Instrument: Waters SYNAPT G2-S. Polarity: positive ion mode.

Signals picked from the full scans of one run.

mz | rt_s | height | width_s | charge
218.962 | 307 | 1.1e2 | 12 | -
288.922 | 308 | 1.8e2 | 25 | -
273.887 | 308 | 1.6e2 | 46 | -
134.974 | 308 | 1.6e2 | 60 | -
154.930 | 308 | 1.5e2 | 20 | -
202.940 | 308 | 1.3e2 | 16 | -
430.244 | 308 | 1.3e2 | 19 | -
179.910 | 308 | 1.2e2 | 26 | -
114.966 | 308 | 9.7e1 | 13 | -
313.846 | 308 | 9.3e1 | 9 | -
130.986 | 309 | 1.7e2 | 8 | -
254.857 | 309 | 1.5e2 | 9 | -
163.907 | 309 | 1.3e2 | 8 | -
268.925 | 309 | 1.2e2 | 7 | -
196.947 | 309 | 1.1e2 | 11 | -
195.099 | 311 | 1.4e2 | 28 | -
235.170 | 311 | 1.4e2 | 16 | -
189.017 | 311 | 1.1e2 | 9 | -
198.971 | 311 | 1.0e2 | 10 | -
332.850 | 311 | 9.3e1 | 7 | -
318.053 | 312 | 1.8e2 | 25 | -
262.981 | 312 | 1.7e2 | 7 | -
188.923 | 312 | 1.4e2 | 20 | -
261.020 | 312 | 1.4e2 | 9 | -
266.926 | 312 | 1.2e2 | 14 | -
231.891 | 312 | 1.0e2 | 13 | -
193.084 | 313 | 1.6e2 | 8 | -
241.955 | 313 | 1.5e2 | 23 | -
210.113 | 313 | 1.2e2 | 17 | -
108.959 | 313 | 1.2e2 | 13 | -
240.942 | 313 | 1.1e2 | 8 | -
267.895 | 313 | 1.1e2 | 12 | -
238.899 | 313 | 9.8e1 | 10 | -
268.921 | 314 | 1.6e2 | 10 | -
347.817 | 314 | 1.4e2 | 20 | -
272.917 | 314 | 1.4e2 | 13 | -
188.918 | 314 | 1.3e2 | 20 | -
193.002 | 314 | 1.2e2 | 8 | -
163.977 | 314 | 1.1e2 | 38 | -
274.902 | 314 | 1.1e2 | 6 | -
257.100 | 315 | 1.7e2 | 14 | -
301.142 | 315 | 1.6e2 | 22 | -
290.892 | 315 | 1.4e2 | 32 | -
167.019 | 315 | 1.2e2 | 9 | -
153.953 | 315 | 1.1e2 | 18 | -
173.132 | 315 | 9.0e1 | 11 | -
262.895 | 316 | 1.3e2 | 29 | -
159.946 | 316 | 1.3e2 | 21 | -
172.942 | 316 | 1.3e2 | 15 | -
256.888 | 316 | 8.7e1 | 5 | -
277.878 | 317 | 1.2e2 | 7 | -
105.935 | 317 | 1.1e2 | 11 | -
235.027 | 317 | 8.9e1 | 8 | -
164.982 | 317 | 8.6e1 | 7 | -
168.992 | 318 | 1.2e2 | 11 | -
119.087 | 318 | 1.2e2 | 14 | -
186.900 | 320 | 1.7e2 | 94 | -
191.972 | 320 | 1.4e2 | 51 | -
272.267 | 320 | 1.4e2 | 11 | -
274.914 | 320 | 1.1e2 | 8 | -
247.895 | 320 | 1.1e2 | 16 | -
363.790 | 320 | 9.6e1 | 23 | -
244.919 | 321 | 1.7e2 | 22 | -
199.094 | 321 | 1.5e2 | 20 | -
172.153 | 321 | 1.3e2 | 30 | -
139.007 | 321 | 1.3e2 | 23 | -
208.914 | 321 | 1.2e2 | 32 | -
175.131 | 321 | 1.2e2 | 23 | -
341.876 | 321 | 1.1e2 | 11 | -
300.875 | 321 | 8.4e1 | 7 | -
166.959 | 322 | 1.7e2 | 18 | -
216.100 | 322 | 1.5e2 | 43 | -
453.893 | 322 | 1.4e2 | 30 | -
204.889 | 322 | 1.4e2 | 11 | -
230.870 | 323 | 1.6e2 | 18 | -
211.095 | 323 | 1.5e2 | 37 | -
287.906 | 323 | 1.4e2 | 15 | -
179.917 | 323 | 1.4e2 | 19 | -
202.941 | 323 | 9.9e1 | 14 | -
379.194 | 323 | 8.6e1 | 7 | -
355.069 | 324 | 1.4e2 | 14 | -
138.987 | 324 | 1.4e2 | 15 | -
319.086 | 324 | 1.2e2 | 23 | -
247.865 | 324 | 1.1e2 | 9 | -
247.114 | 325 | 1.8e2 | 32 | -
119.049 | 325 | 1.3e2 | 23 | -
244.974 | 325 | 1.3e2 | 20 | -
193.906 | 325 | 1.1e2 | 15 | -
238.944 | 325 | 8.7e1 | 12 | -
155.155 | 326 | 1.5e2 | 9 | -
297.082 | 326 | 1.2e2 | 6 | -
164.946 | 326 | 8.8e1 | 7 | -
134.920 | 327 | 1.7e2 | 16 | -
198.921 | 327 | 1.6e2 | 12 | -
248.940 | 327 | 1.3e2 | 10 | -
100.991 | 327 | 1.2e2 | 9 | -
193.001 | 328 | 1.1e2 | 10 | -
271.896 | 328 | 1.1e2 | 12 | -
131.085 | 328 | 1.1e2 | 24 | -
282.053 | 328 | 9.9e1 | 9 | -
